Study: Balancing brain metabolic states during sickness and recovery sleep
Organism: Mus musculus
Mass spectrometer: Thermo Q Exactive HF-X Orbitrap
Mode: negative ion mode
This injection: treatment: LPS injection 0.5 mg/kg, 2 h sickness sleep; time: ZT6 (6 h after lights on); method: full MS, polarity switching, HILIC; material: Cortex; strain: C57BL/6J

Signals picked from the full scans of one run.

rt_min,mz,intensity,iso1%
8.95,127.051,7.4e6,-
8.97,91.022,5.1e6,-
8.99,146.045,1.3e8,-
8.99,146.064,1.7e7,10
9.01,145.062,3.0e8,0
9.01,102.056,1.6e7,-
9.01,127.051,1.3e7,5
9.04,128.035,6.6e7,-
9.04,102.056,4.9e7,-
9.04,147.049,4.7e7,15
9.04,188.056,2.1e7,8
9.06,146.042,6.5e6,-
9.06,146.049,5.9e6,12
9.08,146.031,7.2e6,5
9.08,146.060,6.1e6,6
9.10,128.035,7.8e7,5
9.10,102.056,6.3e7,4
9.10,147.049,5.5e7,16
9.10,341.108,1.6e7,12
9.10,152.059,7.4e6,-
9.10,146.059,7.0e6,5
9.12,488.161,9.0e6,21
9.14,146.045,9.1e8,0
9.14,102.056,6.1e7,5
9.16,128.035,7.6e7,6
9.16,115.076,5.2e6,-
9.17,228.027,7.7e6,5
9.17,423.090,6.7e6,15
9.19,80.974,3.8e7,-
9.21,174.040,2.2e8,-
9.21,162.956,1.1e7,-
9.23,80.974,6.0e7,-
9.23,94.980,1.5e7,-
9.23,91.022,6.1e6,-
9.25,80.974,5.7e7,-
9.25,130.051,3.0e7,-
9.25,78.959,1.4e7,-
9.25,182.058,9.2e6,5
9.25,244.058,8.7e6,7
9.27,132.030,2.3e7,-
9.27,214.048,1.8e7,-
9.27,96.969,5.2e6,-
9.30,94.980,1.3e7,-
9.30,174.023,6.4e6,-
9.32,174.035,1.2e7,-
9.32,174.045,1.2e7,7
9.32,114.019,9.7e6,8
9.32,174.034,6.0e6,-
9.34,214.048,4.4e7,5
9.34,178.054,1.3e7,-
9.34,91.022,5.9e6,-
9.34,78.959,5.3e6,-
9.34,349.088,5.2e6,17
9.36,174.040,1.7e9,0
9.36,132.030,1.6e8,4
9.36,175.043,1.2e8,3
9.36,88.040,2.9e7,3
9.36,156.030,8.3e6,7
9.36,112.040,7.0e6,6
9.38,130.051,6.9e7,-
9.38,104.035,7.9e6,4
9.38,115.003,7.8e6,4
9.40,132.030,1.6e8,4
9.40,174.036,1.3e7,-
9.40,225.099,5.2e6,9
9.43,94.980,1.4e7,-
9.51,171.006,1.9e7,3
9.51,93.034,4.9e6,-
9.53,128.035,2.1e7,-
9.58,323.028,4.1e7,10
9.58,117.019,3.7e7,2
9.62,229.011,1.6e7,5
9.62,94.980,1.4e7,-
9.64,117.019,5.3e7,5
9.64,147.029,9.3e6,-
9.66,558.063,2.8e7,16
9.66,128.035,1.7e7,-
9.66,94.980,1.3e7,-
9.70,239.114,9.3e6,11
9.70,96.969,5.3e6,-
9.73,147.029,6.5e7,6
9.73,606.073,2.3e7,20
9.73,129.019,6.2e6,5
9.77,94.980,1.2e7,-
9.85,426.021,2.3e7,11
9.86,94.980,1.2e7,-
9.88,347.039,8.4e7,11
9.88,140.011,6.6e7,-
9.88,173.016,9.4e6,2
9.90,78.959,1.7e7,-
9.92,96.969,3.2e7,-
9.92,445.016,5.0e6,10
9.94,78.959,2.7e7,-
9.96,237.988,1.0e7,2
9.98,78.959,5.7e7,0
10.00,78.959,7.5e7,0
10.00,176.935,5.4e7,0
10.00,179.056,5.1e7,-
10.00,174.956,9.2e6,-
10.01,96.969,3.2e8,0
10.05,96.969,3.4e8,0
10.05,194.946,1.6e8,0
10.05,78.959,7.1e7,0
10.05,292.923,3.3e7,0
10.05,128.035,1.4e7,-
10.05,390.900,5.5e6,-
10.05,322.044,5.1e6,11
10.07,179.056,9.5e7,0
10.07,229.011,1.1e7,6
10.07,180.059,6.5e6,3
10.09,78.959,7.4e7,-
10.09,133.014,2.2e7,-
10.09,414.845,1.2e7,4
10.09,180.059,6.2e6,3
10.09,115.076,5.2e6,-
10.14,91.022,6.5e6,-
10.16,115.003,1.1e7,4
10.16,94.980,8.9e6,-
10.16,259.022,8.3e6,7
10.18,128.035,1.4e7,-
10.20,133.014,2.3e8,0
10.22,134.017,1.1e7,1
10.22,94.980,8.6e6,-
10.26,445.052,1.1e7,12
10.29,94.980,8.9e6,-
10.29,78.959,7.9e6,-
10.45,565.047,2.6e7,17
10.46,128.035,1.1e7,-
10.46,115.076,5.2e6,-
10.52,91.022,6.2e6,-
10.56,96.969,1.4e7,-
10.56,128.035,1.1e7,-
10.58,362.050,4.0e7,11
10.69,275.088,6.2e6,10
10.73,259.022,2.5e7,6
10.77,303.083,1.9e7,10
10.77,285.072,7.2e6,11
10.77,115.076,5.2e6,-
10.78,156.946,8.1e7,-
10.78,86.974,1.8e7,-
10.78,151.038,5.3e6,9
10.80,479.046,1.0e7,12
10.80,274.881,6.1e6,-
10.82,174.956,1.9e9,-
10.84,214.936,8.8e6,11
10.86,156.946,6.0e8,1
10.86,78.959,1.0e8,-
10.86,372.889,6.9e6,16
10.88,174.956,2.2e9,1
10.88,350.920,5.2e8,2
10.88,86.974,3.0e8,1
10.88,94.990,9.5e7,1
10.88,526.883,8.6e7,4
10.88,702.848,7.1e6,-
10.88,87.731,5.0e6,-
10.90,158.925,7.1e6,-
10.90,156.942,5.5e6,-
10.93,174.938,1.3e7,-
10.93,174.975,1.3e7,-
10.93,174.961,1.1e7,10
10.93,174.950,6.5e6,-
10.95,91.022,5.7e6,-
10.97,174.973,7.4e6,-
10.97,374.878,5.3e6,-
10.99,94.990,6.4e7,-
10.99,176.960,1.9e7,-
10.99,128.035,8.3e6,-
11.01,78.959,5.6e7,-
11.03,86.974,1.6e8,-
11.03,174.976,8.1e6,-
11.04,128.035,8.7e6,-
11.04,157.123,5.0e6,12
11.08,86.974,1.2e8,-
11.14,94.980,6.8e6,-
11.19,272.924,4.2e7,1
11.19,96.960,1.3e7,-
11.19,128.035,9.0e6,-
11.21,91.022,6.9e6,-
11.21,94.980,6.8e6,-
11.23,86.974,8.2e7,-
11.23,78.959,2.6e7,-
11.25,96.960,1.2e7,-
11.29,174.956,5.8e8,-
11.29,94.990,2.0e7,-
11.29,94.980,6.4e6,-
11.34,91.022,6.4e6,-
11.34,115.076,5.0e6,-
11.36,128.035,9.2e6,-
11.36,157.123,5.7e6,-
11.38,78.959,1.9e7,-
11.44,191.019,1.4e8,7
11.44,128.035,8.3e6,-
11.44,111.008,7.1e6,5
11.45,93.034,5.2e6,-
11.47,86.974,3.9e7,-
11.49,91.022,7.2e6,-
11.53,94.980,6.1e6,-
11.58,274.881,5.6e6,-
11.58,115.076,4.9e6,-
11.60,94.990,1.2e7,-
11.60,176.960,5.2e6,-
11.62,91.022,6.9e6,-
11.66,86.974,3.5e7,-
11.66,128.035,8.0e6,-
11.68,157.123,5.1e6,-
11.68,93.034,5.0e6,-
11.70,91.022,7.0e6,-
11.70,115.076,5.5e6,-
11.73,94.980,6.5e6,-
11.75,86.974,2.8e7,-
11.79,86.975,2.2e7,-
11.81,94.990,8.3e6,-
11.81,256.902,5.1e6,-
11.83,86.974,2.4e7,-
11.85,78.959,1.0e7,-
11.88,128.035,8.3e6,-
11.88,94.980,6.4e6,-
11.96,94.990,7.3e6,-
11.99,86.975,1.9e7,-
12.05,91.022,7.2e6,-
12.13,128.035,7.7e6,-
12.13,78.959,7.6e6,-
12.20,94.980,6.1e6,-
12.20,93.034,5.0e6,-
12.26,86.975,1.7e7,-
12.29,156.946,7.3e7,-
12.31,274.881,1.1e7,-
12.31,94.990,6.5e6,-
12.33,86.975,1.8e7,-
12.33,78.959,7.7e6,-
12.33,115.076,5.4e6,-
12.35,128.035,7.8e6,-
12.35,94.990,5.6e6,-
12.39,94.980,5.6e6,-
12.42,86.975,1.6e7,-
12.48,78.959,6.7e6,-
12.50,156.946,7.0e7,-
12.54,128.035,7.6e6,-
12.57,174.956,2.3e8,-
12.61,156.946,6.5e7,-
12.67,93.034,5.2e6,-
12.67,157.123,5.2e6,-
12.69,128.035,7.9e6,-
12.70,94.990,5.0e6,-
12.76,86.974,1.3e7,-
12.80,156.946,6.8e7,-
12.85,174.956,2.1e8,-
12.85,157.123,5.2e6,-
12.87,86.975,1.3e7,-
12.91,91.022,6.8e6,-
12.91,93.034,5.2e6,-
12.93,78.959,6.0e6,-
12.97,156.946,6.4e7,-
12.97,274.882,1.0e7,-
12.97,128.035,7.3e6,-
12.99,78.959,5.4e6,-
13.00,91.022,6.7e6,-
13.10,91.022,6.8e6,-
13.12,86.974,1.2e7,-
13.15,174.956,2.0e8,-
13.17,274.881,8.8e6,-
13.21,157.123,5.1e6,-
13.23,78.959,5.3e6,-
13.30,91.022,6.7e6,-
13.32,91.022,6.3e6,-
13.36,274.881,1.0e7,-
13.40,86.974,1.1e7,-
13.53,128.035,7.1e6,-
13.55,274.881,7.4e6,-
13.57,157.123,5.0e6,-
13.57,93.034,4.9e6,-
13.60,238.891,1.9e7,-
13.71,238.891,9.6e7,0
13.71,118.942,7.4e6,2
13.71,115.076,5.3e6,-
13.73,86.974,9.9e6,-
13.73,118.942,7.3e6,2
13.79,128.035,6.6e6,-
13.81,86.974,9.3e6,-
13.83,115.076,5.3e6,-
13.85,318.857,3.1e7,1
13.85,158.925,9.5e6,2
13.88,128.035,6.8e6,-
13.90,91.022,6.4e6,-
13.90,93.034,5.0e6,-
13.92,115.076,5.5e6,-
14.05,174.956,1.7e8,-
14.09,86.974,9.2e6,-
14.09,94.980,5.0e6,-
14.13,156.946,5.1e7,-
14.16,115.076,5.2e6,-
14.18,128.035,6.7e6,-
14.26,156.946,5.1e7,-
14.26,274.881,8.8e6,-
14.33,115.076,5.3e6,-
14.35,128.035,6.7e6,-
14.39,156.946,4.8e7,-
14.39,128.035,5.9e6,-
14.44,86.974,9.5e6,-
14.48,156.946,5.1e7,-
14.48,86.974,9.1e6,-
14.63,91.022,5.5e6,-
14.65,86.974,9.0e6,-
14.67,128.035,6.4e6,-
14.74,156.946,4.6e7,-
14.80,86.974,8.6e6,-
14.99,128.035,6.4e6,-
15.01,174.956,1.5e8,-
15.03,156.946,4.4e7,-
15.03,91.022,5.6e6,-
15.08,86.975,7.8e6,-
15.34,128.035,6.2e6,-
15.36,174.956,1.5e8,-
15.36,156.946,4.5e7,-
15.36,274.881,7.4e6,-
15.36,94.980,5.0e6,-
15.49,91.022,5.8e6,-
15.76,91.022,5.4e6,-
15.76,372.902,5.3e6,2
15.81,100.985,8.8e6,-
15.83,144.975,5.7e6,-
15.85,162.960,1.0e7,-
15.85,122.967,5.4e6,-
15.87,228.931,1.0e7,-
15.87,188.939,6.8e6,-
15.87,94.980,5.1e6,-
15.89,91.022,5.4e6,-
15.93,100.985,3.1e7,-
15.93,144.975,1.7e7,-
15.94,258.913,5.3e6,-
15.96,128.035,5.2e6,-
15.98,100.985,4.2e7,-
15.98,196.938,1.9e7,1
15.98,166.957,1.5e7,3
15.98,400.867,1.4e7,5
15.98,184.968,7.9e6,2
15.98,367.881,5.5e6,5
15.98,96.988,4.9e6,-
16.00,162.960,4.6e7,1
16.00,228.931,3.2e7,2
16.00,188.939,2.2e7,3
16.00,334.895,1.3e7,4
16.00,294.903,1.2e7,3
16.00,268.924,8.0e6,3
16.00,347.885,5.7e6,6
16.02,100.985,3.9e7,1
16.06,122.967,2.5e7,-
16.09,100.985,2.9e7,2
16.11,116.959,1.3e7,-
16.11,244.905,5.4e6,-
16.13,100.985,2.3e7,-
16.13,204.913,9.2e6,2
16.15,182.931,5.6e6,-
16.17,138.941,7.7e6,-
16.17,94.980,5.2e6,-
16.19,220.887,1.2e7,2
16.23,95.985,6.6e6,-
16.24,212.912,1.5e7,1
16.24,198.905,1.3e7,3
16.26,116.959,5.2e7,1
16.26,154.915,9.8e6,1
16.28,160.949,5.1e7,2
16.28,236.861,3.2e7,2
16.28,139.975,1.4e7,-
16.28,72.970,8.9e6,-
16.28,292.827,7.8e6,2
16.28,95.986,7.6e6,2
16.28,374.773,5.3e6,4
16.28,336.817,5.2e6,3
16.30,116.959,5.6e7,1
16.38,91.022,5.0e6,-
16.38,115.076,4.9e6,-
16.41,86.974,7.1e6,-
16.41,94.980,5.2e6,-
16.45,174.956,6.8e7,-
16.47,94.980,5.5e6,-
16.55,174.956,9.6e7,-
16.64,156.946,3.0e7,-
16.64,128.035,5.2e6,-
16.64,274.881,4.9e6,-
16.70,174.956,1.1e8,-
16.70,86.974,7.0e6,-
16.86,274.881,5.2e6,-
16.88,86.974,7.1e6,-
16.96,86.974,6.3e6,-
17.03,174.956,1.2e8,-
17.03,156.946,3.5e7,-
17.07,86.974,7.0e6,-
17.07,115.076,5.2e6,-
17.28,128.035,5.4e6,-
17.28,91.022,5.1e6,-
17.30,174.956,1.2e8,-
17.30,156.946,3.4e7,-
17.41,128.035,5.0e6,-
17.52,156.946,3.3e7,-
17.58,86.974,6.8e6,-
17.62,115.076,5.1e6,-
17.64,156.946,3.5e7,-
17.65,128.035,5.5e6,-
17.71,350.920,3.3e7,-
